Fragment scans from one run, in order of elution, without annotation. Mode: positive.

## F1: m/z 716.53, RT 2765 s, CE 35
s >20%: 575.40

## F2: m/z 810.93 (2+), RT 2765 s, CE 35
w <5%: 801.62 / 1066.52 / 1166.59 | m 5-20%: 1164.49 / 787.83 / 722.55 / 788.49 / 1165.52 / 793.23 / 737.39 / 1065.51 / 665.80 / 1221.45 / 666.42 / 680.90 / 727.60 | s >20%: 736.53 / 680.03

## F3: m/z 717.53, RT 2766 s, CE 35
s >20%: 576.35

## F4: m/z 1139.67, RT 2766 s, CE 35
w <5%: 1010.51 / 1082.60 / 1053.53 / 1111.57 / 914.58 | s >20%: 1081.57 / 1121.59

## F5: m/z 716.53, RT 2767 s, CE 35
s >20%: 575.39

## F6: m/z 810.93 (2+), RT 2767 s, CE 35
m 5-20%: 1165.57 / 1221.50 / 722.41 / 680.84 / 1065.44 / 793.44 / 723.03 / 727.66 / 1222.56 / 1066.50 / 994.48 / 792.74 | s >20%: 736.29 / 737.05 / 680.05 / 1164.54 / 788.08 / 666.08

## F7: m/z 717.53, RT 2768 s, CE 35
s >20%: 576.37

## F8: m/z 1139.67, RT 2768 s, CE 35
w <5%: 1082.60 / 1010.52 / 1053.46 / 1111.59 / 1122.70 / 879.48 | s >20%: 1081.55 / 1121.54

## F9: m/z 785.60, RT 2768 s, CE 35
m 5-20%: 505.41 / 576.64 / 687.51 / 742.19 / 319.31 / 739.48 / 663.91 / 504.35 / 643.40 / 375.32 / 455.22 / 388.65 | s >20%: 502.46 / 644.37 / 553.63 / 503.50 / 387.83 / 478.49

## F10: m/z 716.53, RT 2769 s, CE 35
s >20%: 575.41

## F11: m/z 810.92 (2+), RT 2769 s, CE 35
w <5%: 727.67 / 1222.60 / 792.82 / 680.97 / 1066.50 / 793.43 / 994.25 | m 5-20%: 1164.55 / 722.56 / 788.52 / 666.06 / 1165.48 / 787.81 / 737.40 / 1221.55 / 1065.38 | s >20%: 736.57 / 680.09

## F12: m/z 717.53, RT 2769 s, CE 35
s >20%: 576.46 / 575.65

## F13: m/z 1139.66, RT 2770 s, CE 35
w <5%: 1082.50 / 1010.53 / 1111.61 / 1053.59 / 1122.63 / 914.54 / 1077.60 | s >20%: 1081.52 / 1121.59

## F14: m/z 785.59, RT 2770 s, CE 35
m 5-20%: 523.30 / 388.46 / 643.14 / 505.48 / 520.20 / 478.49 / 524.56 / 687.68 / 503.53 / 452.15 / 504.40 / 767.15 / 530.17 / 547.34 / 739.74 | s >20%: 644.37 / 553.49 / 502.40

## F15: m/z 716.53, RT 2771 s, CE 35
s >20%: 575.47

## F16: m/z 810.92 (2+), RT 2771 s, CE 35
w <5%: 1222.55 / 793.85 / 727.76 / 994.43 / 801.61 | m 5-20%: 666.05 / 722.58 / 1164.50 / 788.59 / 1165.59 / 793.04 / 787.83 / 1065.45 / 1221.51 / 737.42 | s >20%: 736.56 / 679.89 / 680.52

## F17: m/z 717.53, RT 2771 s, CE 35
m 5-20%: 575.56 | s >20%: 576.44

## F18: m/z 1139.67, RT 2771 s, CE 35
w <5%: 1010.60 / 1053.54 / 1111.51 / 1082.50 / 914.49 / 1122.59 / 879.38 | s >20%: 1081.56 / 1121.58

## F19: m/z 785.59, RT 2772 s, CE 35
m 5-20%: 503.43 / 388.37 / 521.21 / 478.45 / 561.05 / 523.32 / 643.32 / 761.97 / 496.00 / 405.71 / 522.41 / 767.70 / 763.81 / 505.50 | s >20%: 644.41 / 502.37 / 387.38 / 553.36

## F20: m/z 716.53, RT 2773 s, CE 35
s >20%: 575.47

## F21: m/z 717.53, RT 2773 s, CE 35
m 5-20%: 575.74 | s >20%: 576.48

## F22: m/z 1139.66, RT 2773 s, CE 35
w <5%: 1010.64 / 1082.59 / 1053.65 / 1111.50 / 1122.56 / 914.56 | s >20%: 1081.57 / 1121.56

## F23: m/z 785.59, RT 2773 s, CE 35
m 5-20%: 503.15 / 504.30 / 650.29 / 767.59 / 575.33 / 426.46 / 319.29 / 387.34 / 505.72 / 522.62 / 455.19 / 524.06 | s >20%: 644.48 / 502.37 / 553.50 / 643.47 / 388.42 / 687.64

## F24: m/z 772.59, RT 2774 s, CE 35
m 5-20%: 692.79 / 504.23 / 663.30 / 711.69 / 337.15 / 589.50 / 511.56 / 516.55 | s >20%: 631.54 / 548.66 / 737.87 / 754.21 / 629.25 / 502.38 / 510.43 / 520.60 / 575.37 / 758.12

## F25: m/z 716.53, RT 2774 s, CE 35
s >20%: 575.47

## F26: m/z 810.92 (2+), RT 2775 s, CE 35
w <5%: 1066.50 / 727.64 / 801.63 / 308.17 | m 5-20%: 1164.52 / 666.11 / 1165.51 / 793.28 / 737.38 / 723.09 / 1221.46 / 1065.47 / 722.39 / 1222.58 | s >20%: 736.52 / 679.77 / 680.47 / 788.01

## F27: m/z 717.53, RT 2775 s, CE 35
s >20%: 576.60 / 575.97

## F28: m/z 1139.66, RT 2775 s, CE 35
w <5%: 1053.51 / 1010.50 / 1111.46 / 1082.68 / 914.47 / 879.39 / 1122.52 | s >20%: 1081.56 / 1121.57

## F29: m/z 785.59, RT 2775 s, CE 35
m 5-20%: 505.01 / 657.46 / 520.41 / 387.51 / 455.28 / 478.20 / 705.81 / 521.24 / 497.86 / 479.01 / 448.02 / 518.16 | s >20%: 644.57 / 502.41 / 388.32 / 553.46 / 643.83 / 503.30

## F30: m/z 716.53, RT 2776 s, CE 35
s >20%: 575.43

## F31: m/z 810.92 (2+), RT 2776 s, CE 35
m 5-20%: 788.53 / 1165.51 / 787.79 / 1221.52 / 1065.49 / 793.16 / 680.90 / 727.68 / 994.44 / 793.93 / 1222.48 / 1066.43 | s >20%: 736.35 / 736.96 / 680.06 / 1164.46 / 722.56 / 666.04

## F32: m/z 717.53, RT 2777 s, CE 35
s >20%: 576.50 / 575.87

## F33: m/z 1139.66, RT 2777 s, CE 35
w <5%: 1082.51 / 1010.60 / 1111.68 / 1053.51 / 914.50 / 1122.65 | s >20%: 1081.55 / 1121.55

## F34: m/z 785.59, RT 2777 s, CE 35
m 5-20%: 575.38 / 645.40 / 387.36 / 478.34 / 687.45 / 313.35 / 521.38 / 505.53 / 752.97 / 388.42 / 479.12 / 657.45 / 331.25 | s >20%: 644.52 / 502.32 / 553.36 / 554.21 / 503.31

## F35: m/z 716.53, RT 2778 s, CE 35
s >20%: 575.45

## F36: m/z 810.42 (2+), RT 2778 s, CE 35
w <5%: 1166.62 / 801.53 | m 5-20%: 722.63 / 1165.52 / 793.65 / 1221.53 / 1065.43 / 792.98 / 1066.55 / 994.36 / 1222.55 | s >20%: 736.32 / 737.06 / 679.83 / 680.45 / 1164.54 / 788.09 / 666.02

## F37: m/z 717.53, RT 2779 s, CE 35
m 5-20%: 575.77 | s >20%: 576.47

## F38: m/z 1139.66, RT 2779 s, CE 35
w <5%: 1010.55 / 1082.63 / 1111.63 / 1053.57 / 914.58 / 1122.52 | s >20%: 1081.53 / 1121.54

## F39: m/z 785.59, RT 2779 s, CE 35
m 5-20%: 478.30 / 656.60 / 649.98 / 523.23 / 739.63 / 742.44 / 387.30 / 505.37 / 657.38 / 504.46 / 498.27 / 548.17 | s >20%: 553.52 / 644.54 / 502.34 / 643.87 / 388.40 / 503.45

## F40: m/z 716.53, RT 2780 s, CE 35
s >20%: 575.53

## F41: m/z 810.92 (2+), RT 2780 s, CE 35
w <5%: 728.51 | m 5-20%: 722.35 / 793.22 / 723.13 / 1165.58 / 1221.55 / 1065.46 / 727.76 / 680.87 / 1066.57 / 1222.53 / 994.41 | s >20%: 736.98 / 680.01 / 736.29 / 788.07 / 1164.55 / 666.03

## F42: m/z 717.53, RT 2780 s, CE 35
m 5-20%: 575.64 | s >20%: 576.44

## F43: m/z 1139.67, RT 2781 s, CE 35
w <5%: 1010.54 / 1111.65 / 1082.59 / 1053.50 / 914.51 | s >20%: 1081.54 / 1121.60

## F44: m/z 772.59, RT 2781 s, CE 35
m 5-20%: 589.03 / 574.34 / 516.20 / 741.27 / 576.58 | s >20%: 631.59 / 502.27 / 510.42 / 492.48 / 503.33 / 740.23 / 319.25 / 754.21 / 763.35 / 750.31 / 649.81 / 644.00 / 337.07

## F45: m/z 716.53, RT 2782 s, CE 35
s >20%: 575.48

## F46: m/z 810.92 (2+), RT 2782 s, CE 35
m 5-20%: 666.10 / 1165.51 / 723.04 / 722.41 / 1065.46 / 793.21 / 1221.59 / 681.03 / 727.79 / 994.39 / 1222.56 / 794.07 / 1066.45 | s >20%: 736.36 / 680.08 / 736.99 / 1164.47 / 788.07

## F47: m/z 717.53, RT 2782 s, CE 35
s >20%: 576.36

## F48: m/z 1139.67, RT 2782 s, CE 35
w <5%: 1082.66 / 1010.61 / 1111.69 / 1053.57 / 1122.65 / 914.64 | s >20%: 1081.52 / 1121.55

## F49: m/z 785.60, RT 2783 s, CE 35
m 5-20%: 505.48 / 657.15 / 643.66 / 558.75 / 739.13 / 529.40 / 504.30 / 548.31 / 694.86 / 478.51 / 387.34 / 388.30 / 523.22 / 645.40 / 576.33 | s >20%: 553.51 / 644.34 / 502.40

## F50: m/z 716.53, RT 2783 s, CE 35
s >20%: 575.40

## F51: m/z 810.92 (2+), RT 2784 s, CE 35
w <5%: 727.86 / 1222.55 / 994.36 | m 5-20%: 1164.49 / 788.05 / 1165.47 / 722.39 / 665.88 / 737.32 / 723.15 / 1065.37 / 793.28 / 1221.58 / 666.51 / 680.97 / 789.01 | s >20%: 736.55 / 680.02

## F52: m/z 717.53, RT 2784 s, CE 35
m 5-20%: 575.66 | s >20%: 576.46

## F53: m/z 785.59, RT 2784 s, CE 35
m 5-20%: 687.72 / 575.96 / 478.50 / 319.40 / 388.62 / 505.51 / 767.46 / 691.71 / 739.62 / 548.27 / 370.40 / 763.84 / 742.16 | s >20%: 644.44 / 502.31 / 387.89 / 553.65 / 657.28

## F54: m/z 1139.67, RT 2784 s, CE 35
w <5%: 1010.64 / 1082.50 / 1053.58 / 1111.52 / 1122.61 / 914.55 | s >20%: 1081.55 / 1121.55

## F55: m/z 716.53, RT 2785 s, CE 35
s >20%: 575.42

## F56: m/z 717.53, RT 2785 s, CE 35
s >20%: 576.45 / 575.59

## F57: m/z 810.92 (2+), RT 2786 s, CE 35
w <5%: 1222.51 / 727.86 / 792.80 / 1066.47 / 994.46 | m 5-20%: 1164.48 / 722.55 / 666.06 / 737.49 / 1165.50 / 793.52 / 680.98 / 1065.42 / 1221.57 / 788.97 | s >20%: 736.55 / 680.00 / 788.14

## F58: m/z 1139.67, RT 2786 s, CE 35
w <5%: 1010.49 / 1111.60 / 1082.67 / 1053.51 / 914.54 / 1122.61 | s >20%: 1081.56 / 1121.59

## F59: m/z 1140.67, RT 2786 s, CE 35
w <5%: 1011.57 / 1054.62 / 1112.66 / 1010.55 / 1053.61 / 1083.67 / 914.48 / 1111.48 / 915.52 | m 5-20%: 1121.62 | s >20%: 1082.56 / 1081.57 / 1122.61

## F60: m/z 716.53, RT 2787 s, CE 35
s >20%: 575.41

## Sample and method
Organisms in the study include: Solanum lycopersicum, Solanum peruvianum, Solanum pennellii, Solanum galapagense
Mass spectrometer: LTQ-FT (Thermo Fisher Scientific)
Sample: tissue: fruit; organism: Solanum lycopersicum; cultivar: Furikoma
Data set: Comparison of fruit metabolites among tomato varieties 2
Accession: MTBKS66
